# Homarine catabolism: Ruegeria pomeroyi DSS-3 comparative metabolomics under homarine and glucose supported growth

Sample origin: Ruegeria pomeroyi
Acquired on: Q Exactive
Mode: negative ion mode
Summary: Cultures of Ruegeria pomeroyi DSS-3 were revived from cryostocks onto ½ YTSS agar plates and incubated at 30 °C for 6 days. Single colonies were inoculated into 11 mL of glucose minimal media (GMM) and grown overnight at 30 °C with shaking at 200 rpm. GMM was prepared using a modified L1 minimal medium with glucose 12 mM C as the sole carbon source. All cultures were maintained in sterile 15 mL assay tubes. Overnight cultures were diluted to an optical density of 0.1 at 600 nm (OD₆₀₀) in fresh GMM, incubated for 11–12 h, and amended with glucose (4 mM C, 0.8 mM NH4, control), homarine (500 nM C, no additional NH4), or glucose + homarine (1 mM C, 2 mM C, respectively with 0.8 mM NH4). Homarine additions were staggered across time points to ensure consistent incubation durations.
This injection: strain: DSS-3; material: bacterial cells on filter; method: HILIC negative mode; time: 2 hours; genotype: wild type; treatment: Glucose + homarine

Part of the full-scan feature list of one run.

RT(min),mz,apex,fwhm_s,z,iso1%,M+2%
19.72,61.0166,1.7e5,9,-,-,-
19.74,116.9584,4.7e4,27,-,-,-
19.76,61.0027,1.1e5,9,-,-,-
19.76,284.2678,4.0e4,32,-,-,-
19.78,214.0802,1.0e5,80,-,-,-
19.78,176.0459,3.8e4,20,-,-,-
19.81,203.0934,5.3e4,37,-,-,-
19.81,61.0085,4.6e4,7,-,-,-
19.81,176.0822,4.5e4,18,-,-,-
19.81,230.1044,3.5e4,5,-,-,-
19.84,122.0349,3.8e5,22,-,-,-
19.84,107.0239,2.7e5,13,-,-,-
19.84,66.0085,2.5e5,6,-,-,-
19.84,110.0348,2.5e5,71,-,-,-
19.84,107.0432,2.2e5,102,-,-,-
19.84,198.0780,8.3e4,25,-,-,-
19.84,147.0303,4.2e4,17,-,-,-
19.84,73.0157,3.9e4,17,-,-,-
19.84,199.0619,3.7e4,6,-,-,-
19.84,167.0568,3.6e4,9,-,-,-
19.84,153.0297,3.6e4,11,-,-,-
19.86,197.9574,3.5e4,5,-,-,-
19.87,103.0388,3.8e4,6,-,-,-
19.89,214.0812,9.4e4,9,-,-,-
19.90,220.9359,7.8e4,40,-,-,-
19.90,138.9866,3.6e4,28,-,-,-
19.96,358.8808,4.3e4,44,-,-,-
19.96,226.8696,4.3e4,24,-,-,-
19.99,61.0359,8.4e4,23,-,-,-
19.99,174.0778,3.6e4,56,-,-,-
20.00,61.0088,7.5e4,20,-,-,-
20.00,146.0544,3.9e4,50,-,-,-
20.00,112.0029,3.6e4,13,-,-,-
20.02,61.0022,5.5e4,6,-,-,-
20.04,320.8957,6.1e4,26,-,-,-
20.04,157.0112,5.1e4,182,-,-,-
20.04,183.0670,4.8e4,63,-,-,-
20.04,225.0891,4.1e4,17,-,-,-
20.05,81.0444,3.2e5,6,-,-,-
20.05,235.1212,4.0e4,17,-,-,-
20.05,61.0257,3.8e4,16,-,-,-
20.07,96.9589,3.5e5,29,-,-,-
20.07,107.0370,4.2e4,15,-,-,-
20.08,165.0186,4.1e4,25,-,-,-
20.08,89.0232,3.6e4,22,-,-,-
20.10,76.9688,3.6e5,106,-,-,-
20.10,61.0167,1.8e5,7,-,-,-
20.10,257.9246,4.0e4,4,-,-,-
20.10,147.0303,3.6e4,20,-,-,-
20.12,197.9574,5.2e4,21,-,-,-
20.17,142.0401,4.8e4,20,-,-,-
20.20,82.0479,3.8e4,7,-,-,-
20.22,105.0446,3.6e5,92,-,-,-
20.22,156.0558,5.9e4,15,-,-,-
20.22,158.0715,5.1e4,5,-,-,-
20.22,135.0189,4.0e4,31,-,-,-
20.25,61.0087,6.0e4,20,-,-,-
20.25,99.0552,4.3e4,37,-,-,-
20.26,61.0164,1.8e5,9,-,-,-
20.26,61.0265,5.4e4,29,-,-,-
20.31,214.0813,1.1e5,23,-,-,-
20.31,95.0603,4.5e4,11,-,-,-
20.33,176.0459,5.4e4,26,-,-,-
20.33,225.0890,4.8e4,17,-,-,-
20.33,257.9247,4.5e4,42,-,-,-
20.33,159.0304,4.2e4,21,-,-,-
20.33,200.0573,4.1e4,22,-,-,-
20.33,173.9567,3.7e4,31,-,-,-
20.34,96.9763,1.8e5,81,-,-,-
20.36,80.9639,4.1e5,4,-,-,-
20.36,226.8664,5.0e4,32,-,-,-
20.36,147.0190,3.6e4,30,-,-,-
20.39,120.0192,7.0e4,16,-,-,-
20.39,203.0569,5.0e4,14,-,-,-
20.39,180.0772,4.2e4,29,-,-,-
20.39,280.9034,3.6e4,13,-,-,-
20.39,158.0350,3.6e4,13,-,-,-
20.41,61.0165,2.4e5,4,-,-,-
20.43,66.0085,3.4e5,19,-,-,-
20.43,107.0239,3.0e5,33,-,-,-
20.43,110.0348,2.9e5,29,-,-,-
20.43,108.0192,1.8e5,57,-,-,-
20.43,76.0027,9.0e4,9,-,-,-
20.43,61.0360,8.8e4,12,-,-,-
20.43,135.0302,8.6e4,15,-,-,-
20.43,179.0567,6.9e4,45,-,-,-
20.43,135.0666,5.3e4,84,-,-,-
20.43,168.0771,5.1e4,17,-,-,-
20.43,115.0501,4.9e4,9,-,-,-
20.43,204.0887,4.7e4,100,-,-,-
20.43,243.0997,4.2e4,9,-,-,-
20.43,79.0289,4.1e4,14,-,-,-
20.43,230.1044,4.0e4,21,-,-,-
20.43,176.0569,3.9e4,25,-,-,-
20.43,94.0399,3.7e4,31,-,-,-
20.43,126.0185,3.6e4,6,-,-,-
20.44,141.0659,3.9e4,25,-,-,-
20.46,156.0559,4.6e4,46,-,-,-
20.46,141.0296,4.3e4,27,-,-,-
20.47,80.9639,4.1e5,13,-,-,-
20.47,168.0408,4.2e4,13,-,-,-
20.47,131.0816,4.2e4,23,-,-,-
20.51,173.1037,1.4e5,25,-,-,-
20.51,76.9868,1.0e5,21,-,-,-
20.51,135.0190,5.9e4,13,-,-,-
20.51,61.0088,5.7e4,23,-,-,-
20.51,61.0263,5.3e4,40,-,-,-
20.51,203.0933,3.7e4,9,-,-,-
20.52,197.9574,3.9e4,37,-,-,-
20.54,96.9589,3.1e5,38,-,-,-
20.58,138.0924,6.4e4,23,-,-,-
20.58,158.0353,5.0e4,9,-,-,-
20.58,158.0715,3.8e4,21,-,-,-
20.58,211.0732,3.5e4,12,-,-,-
20.60,183.1120,4.1e5,28,-,-,-
20.60,102.0185,3.5e4,9,-,-,-
20.63,205.0942,5.4e4,36,-,-,-
20.63,120.9712,4.1e4,18,-,-,-
20.65,81.0446,4.1e5,10,-,-,-
20.65,80.9640,3.5e5,8,-,-,-
20.68,177.0411,4.3e4,56,-,-,-
20.70,220.0836,3.5e4,8,-,-,-
20.71,280.9034,4.3e4,6,-,-,-
20.73,61.0165,2.4e5,9,-,-,-
20.73,68.9945,5.7e4,273,-,-,-
20.82,82.0286,3.6e5,9,-,-,-
20.82,226.8630,4.0e4,20,-,-,-
20.84,112.0029,3.9e4,11,-,-,-
20.90,61.0166,2.3e5,5,-,-,-
20.90,61.0087,5.7e4,15,-,-,-
20.90,358.8807,4.8e4,26,-,-,-
20.90,142.0401,4.2e4,15,-,-,-
20.90,168.0771,3.6e4,8,-,-,-
20.90,165.0185,3.6e4,34,-,-,-
20.92,146.0238,3.9e4,10,-,-,-
20.94,99.0188,1.6e5,187,-,-,-
20.94,61.0368,3.9e4,6,-,-,-
20.94,169.0511,3.6e4,9,-,-,-
20.95,190.0617,4.6e4,18,-,-,-
20.95,168.0406,4.0e4,9,-,-,-
20.95,180.0772,3.9e4,53,-,-,-
20.95,97.0031,3.5e4,9,-,-,-
20.97,183.0670,4.6e4,38,-,-,-
20.97,172.0508,3.9e4,22,-,-,-
20.98,94.9918,2.2e5,101,-,-,-
20.98,79.0289,3.6e4,9,-,-,-
20.98,176.0570,3.5e4,19,-,-,-
21.03,112.0029,4.1e4,5,-,-,-
21.05,131.0353,2.3e5,6,-,-,-
21.05,162.0301,4.8e4,31,-,-,-
21.05,135.0189,4.3e4,22,-,-,-
21.06,142.0401,5.2e4,17,-,-,-
21.06,172.9696,3.5e4,14,-,-,-
21.11,141.0659,4.8e4,16,-,-,-
21.11,203.0570,4.5e4,10,-,-,-
21.11,177.0412,4.2e4,15,-,-,-
21.13,107.0239,3.4e5,8,-,-,-
21.13,66.0085,3.4e5,4,-,-,-
21.13,112.9845,3.1e5,55,-,-,-
21.13,82.0398,3.1e5,30,-,-,-
21.13,76.9868,1.7e5,4,-,-,-
21.13,96.0079,1.6e5,9,-,-,-
21.13,84.0191,1.3e5,7,-,-,-
21.13,150.0300,1.2e5,8,-,-,-
21.13,94.0035,9.7e4,13,-,-,-
21.13,178.0615,8.1e4,10,-,-,-
21.13,141.0295,7.7e4,6,-,-,-
21.13,158.0464,6.1e4,25,-,-,-
21.13,107.0370,5.4e4,27,-,-,-
21.13,200.0573,4.5e4,5,-,-,-
21.13,153.0297,4.5e4,15,-,-,-
21.13,115.0501,4.4e4,38,-,-,-
21.13,117.0446,4.4e4,15,-,-,-
21.13,176.0822,4.4e4,17,-,-,-
21.13,165.0407,4.2e4,21,-,-,-
21.13,149.0347,4.1e4,22,-,-,-
21.13,112.0029,4.0e4,12,-,-,-
21.13,165.0186,3.6e4,13,-,-,-
21.13,196.0622,3.5e4,8,-,-,-
21.15,73.0157,5.5e4,46,-,-,-
21.15,248.9732,4.1e4,10,-,-,-
21.15,199.0620,4.0e4,16,-,-,-
21.18,93.0446,3.9e4,19,-,-,-
21.18,229.0841,3.7e4,9,-,-,-
21.19,61.0261,4.6e4,25,-,-,-
21.21,172.9696,4.5e4,27,-,-,-
21.23,61.0267,3.9e4,20,-,-,-
21.24,214.0813,1.1e5,6,-,-,-
21.26,84.9895,6.4e4,41,-,-,-
21.26,115.0025,4.1e4,17,-,-,-
21.27,61.0178,1.3e5,5,-,-,-
21.27,61.0088,4.9e4,20,-,-,-
21.29,61.0167,2.2e5,5,-,-,-
21.29,156.9956,4.8e4,55,-,-,-
21.29,116.9584,4.7e4,49,-,-,-
21.29,79.0290,4.3e4,12,-,-,-
21.29,85.0031,3.9e4,4,-,-,-
21.31,112.0504,3.5e4,8,-,-,-
21.32,165.0185,3.5e4,10,-,-,-
21.37,156.9075,1.8e5,40,-,-,-
21.37,157.9084,5.7e4,20,-,-,-
21.37,194.9393,4.3e4,43,-,-,-
21.39,61.0007,2.7e5,126,-,-,-
21.39,121.0589,3.7e4,12,-,-,-
21.42,61.0175,9.7e4,8,-,-,-
21.42,232.9243,4.5e4,6,-,-,-
21.44,284.2678,4.3e4,94,-,-,-
21.44,167.0567,3.8e4,25,-,-,-
21.45,237.1242,5.5e4,84,-,-,-
21.45,176.0822,4.2e4,31,-,-,-
21.47,61.0170,1.9e5,5,-,-,-
21.48,61.0255,5.3e4,30,-,-,-
21.50,131.0353,3.6e5,19,-,-,-
21.50,199.0619,5.4e4,14,-,-,-
21.50,225.0890,5.0e4,13,-,-,-
21.50,190.0618,5.0e4,17,-,-,-
21.50,199.0734,4.6e4,8,-,-,-
21.50,172.0508,4.4e4,11,-,-,-
21.50,165.0407,4.4e4,25,-,-,-
21.52,116.0243,1.2e5,16,-,-,-
21.53,94.9918,2.6e5,38,-,-,-
21.53,200.0573,5.1e4,12,-,-,-
21.53,153.0297,4.3e4,22,-,-,-
21.53,99.0552,3.9e4,13,-,-,-
21.55,158.9079,7.5e4,44,-,-,-
21.55,320.8957,5.9e4,55,-,-,-
21.55,95.0602,3.7e4,38,-,-,-
21.58,61.0368,3.7e4,8,-,-,-
21.60,81.0446,3.9e5,4,-,-,-
21.60,61.0164,1.4e5,17,-,-,-
21.60,85.0031,4.2e4,24,-,-,-
21.61,160.9092,5.9e4,55,-,-,-
21.61,314.8869,4.0e4,14,-,-,-
21.61,194.9393,3.6e4,8,-,-,-
21.63,74.0235,2.0e5,142,-,-,-
21.63,207.0884,6.2e4,11,-,-,-
21.63,158.0351,5.8e4,64,-,-,-
21.63,115.0290,5.3e4,24,-,-,-
21.63,107.0370,5.2e4,11,-,-,-
21.63,94.0398,5.1e4,13,-,-,-
21.63,149.0540,5.0e4,24,-,-,-
21.63,115.0501,4.9e4,11,-,-,-
21.63,123.0383,4.2e4,31,-,-,-
21.65,96.9589,3.3e5,116,-,-,-
21.65,135.0666,5.9e4,19,-,-,-
21.65,141.0660,4.8e4,23,-,-,-
21.65,196.0622,4.6e4,12,-,-,-
21.65,127.0138,3.6e4,11,-,-,-
21.66,61.0271,4.6e4,18,-,-,-
21.66,82.0479,4.0e4,23,-,-,-
21.68,184.0623,1.1e5,9,-,-,-
21.68,119.0603,8.0e4,6,-,-,-
21.68,61.0030,7.9e4,14,-,-,-
21.68,204.0886,6.3e4,45,-,-,-
21.68,219.0883,5.1e4,12,-,-,-
21.68,226.0732,5.0e4,12,-,-,-
21.68,232.0837,4.8e4,7,-,-,-
21.68,217.0727,4.1e4,24,-,-,-
21.68,156.0407,3.8e4,12,-,-,-
21.70,61.0165,1.4e5,5,-,-,-
21.70,147.0554,4.1e4,19,-,-,-
21.73,248.9733,3.8e4,11,-,-,-
21.76,154.9590,3.8e4,28,-,-,-
21.78,97.0031,4.5e4,31,-,-,-
21.78,141.0659,4.1e4,11,-,-,-
21.79,199.0734,5.1e4,13,-,-,-
21.81,131.0353,3.6e5,25,-,-,-
21.81,61.0365,1.0e5,6,-,-,-
21.83,182.0564,5.9e4,32,-,-,-
21.83,230.1046,5.5e4,20,-,-,-
21.83,172.0508,5.0e4,19,-,-,-
21.83,203.0570,4.7e4,33,-,-,-
21.83,61.0093,4.3e4,10,-,-,-
21.83,112.0029,3.8e4,6,-,-,-
21.83,218.1043,3.7e4,9,-,-,-
21.84,185.0462,3.7e4,9,-,-,-
21.89,218.0680,3.6e4,7,-,-,-
21.89,153.0661,3.6e4,8,-,-,-
21.91,199.0620,5.7e4,28,-,-,-
21.92,127.0138,4.8e4,41,-,-,-
21.92,156.0407,3.5e4,10,-,-,-
21.94,80.9639,4.1e5,8,-,-,-
21.94,88.0392,3.6e4,26,-,-,-
21.96,76.9688,3.7e5,154,-,-,-
21.96,61.0164,1.5e5,6,-,-,-
21.97,154.9465,1.5e5,145,-,-,-
21.97,199.1699,5.9e4,12,-,-,-
21.97,158.0715,5.4e4,55,-,-,-
22.00,174.9540,4.3e4,26,-,-,-
22.00,284.2677,3.7e4,24,-,-,-
22.02,121.0396,3.0e5,51,-,-,-
22.02,90.0086,2.2e5,20,-,-,-
22.02,198.0780,1.6e5,6,-,-,-
22.02,185.0824,8.3e4,15,-,-,-
22.02,159.0303,7.7e4,25,-,-,-
22.02,217.0727,5.8e4,30,-,-,-
22.02,162.0300,5.8e4,43,-,-,-
22.02,200.0573,5.6e4,35,-,-,-
22.02,241.0842,5.1e4,10,-,-,-
22.02,61.0089,4.9e4,28,-,-,-
22.02,164.0651,4.2e4,44,-,-,-
22.02,167.0567,4.0e4,17,-,-,-
22.02,226.0730,4.0e4,6,-,-,-
22.04,61.0169,2.3e5,3,-,-,-
22.04,225.0891,6.1e4,33,-,-,-
22.04,176.0570,5.8e4,19,-,-,-
22.04,141.0659,5.1e4,31,-,-,-
22.05,107.0239,3.7e5,34,-,-,-
22.05,94.0035,1.3e5,6,-,-,-
22.05,156.9957,5.5e4,14,-,-,-
22.05,112.0505,4.9e4,34,-,-,-
22.05,103.0389,4.3e4,15,-,-,-
22.05,139.0139,4.1e4,22,-,-,-
22.07,232.9244,5.2e4,54,-,-,-
22.07,61.0260,4.5e4,10,-,-,-
22.07,172.0701,4.4e4,16,-,-,-
22.07,194.0565,3.8e4,16,-,-,-
22.10,88.0392,3.6e4,8,-,-,-
22.13,147.0191,4.8e4,11,-,-,-
22.15,180.0407,5.0e4,13,-,-,-
22.15,160.0701,4.2e4,6,-,-,-
22.17,214.0812,9.5e4,11,-,-,-
22.17,140.9645,3.5e4,28,-,-,-
22.18,203.0570,7.2e4,18,-,-,-
22.18,243.0999,5.1e4,11,-,-,-
22.18,230.1045,5.1e4,7,-,-,-
22.18,229.0843,4.8e4,11,-,-,-
22.18,189.0411,3.9e4,16,-,-,-
22.18,218.0680,3.8e4,6,-,-,-
22.18,213.0879,3.7e4,10,-,-,-
22.18,276.9317,3.7e4,19,-,-,-
22.18,156.0406,3.5e4,8,-,-,-
22.20,177.0411,5.8e4,47,-,-,-
22.20,135.0384,5.6e4,11,-,-,-
22.20,167.0567,5.2e4,13,-,-,-
22.20,207.0883,5.0e4,16,-,-,-
22.20,192.0771,4.9e4,22,-,-,-
22.20,168.0771,4.6e4,39,-,-,-
22.20,119.0352,4.3e4,7,-,-,-
22.20,230.0683,4.1e4,9,-,-,-
22.21,116.9584,3.7e4,21,-,-,-
22.21,124.0393,3.6e4,9,-,-,-
22.23,158.9079,4.8e4,21,-,-,-
22.25,107.0369,4.9e4,11,-,-,-
22.28,61.0014,1.5e5,9,-,-,-
22.28,112.0029,4.9e4,10,-,-,-
22.30,61.0368,4.0e4,7,-,-,-
22.30,143.0452,3.6e4,14,-,-,-
22.36,107.0239,4.0e5,26,-,-,-
22.36,99.0188,2.7e5,66,-,-,-
22.36,207.0885,5.0e4,11,-,-,-
22.36,219.0884,3.9e4,16,-,-,-
22.38,76.9868,1.3e5,9,-,-,-
22.38,176.0570,5.5e4,10,-,-,-
22.38,328.8790,3.9e4,19,-,-,-
22.38,215.0684,3.8e4,12,-,-,-
22.39,180.9574,5.2e4,16,-,-,-
22.39,194.9054,4.9e4,11,-,-,-
22.41,168.0407,7.0e4,67,-,-,-
22.41,165.0185,4.9e4,14,-,-,-
22.41,102.0185,4.5e4,20,-,-,-
22.41,164.0570,4.4e4,13,-,-,-
22.44,61.0165,2.0e5,8,-,-,-
22.44,171.1383,4.5e4,36,-,-,-
22.46,190.0617,4.8e4,8,-,-,-
22.47,61.0087,5.5e4,18,-,-,-
22.49,100.9844,1.8e5,17,-,-,-
22.49,320.8959,4.7e4,7,-,-,-
22.49,143.0354,3.6e4,19,-,-,-
22.50,94.9918,3.5e5,51,-,-,-
22.50,173.9567,7.6e4,76,-,-,-
22.50,153.0662,4.3e4,7,-,-,-
22.50,180.9575,3.9e4,8,-,-,-
22.52,61.0169,1.6e5,7,-,-,-
22.52,115.0026,4.3e4,10,-,-,-
22.55,94.9918,3.6e5,5,-,-,-
22.55,242.1046,4.5e4,12,-,-,-
22.57,103.0389,4.2e4,9,-,-,-
22.57,115.0056,3.9e4,8,-,-,-
22.58,127.0502,1.5e5,84,-,-,-
22.58,122.0713,4.4e4,59,-,-,-
22.58,61.0051,3.9e4,23,-,-,-
22.58,119.0352,3.8e4,8,-,-,-
22.60,176.0570,4.5e4,7,-,-,-
22.60,151.0698,4.4e4,19,-,-,-
22.60,121.0590,4.1e4,16,-,-,-
22.63,61.0164,2.1e5,5,-,-,-
22.63,196.0622,5.1e4,27,-,-,-
22.63,148.0619,5.0e4,9,-,-,-
22.63,174.9539,4.4e4,26,-,-,-
22.63,192.0772,4.0e4,13,-,-,-
22.63,110.0368,3.6e4,8,-,-,-
22.66,96.9763,1.7e5,82,-,-,-
22.66,147.0554,6.0e4,23,-,-,-
22.66,255.1001,5.7e4,9,-,-,-
22.66,96.0191,4.9e4,13,-,-,-
22.66,121.0033,3.8e4,9,-,-,-
22.68,61.0095,4.6e4,7,-,-,-
22.78,61.0168,3.9e5,11,-,-,-
22.78,138.0299,1.7e5,18,-,-,-
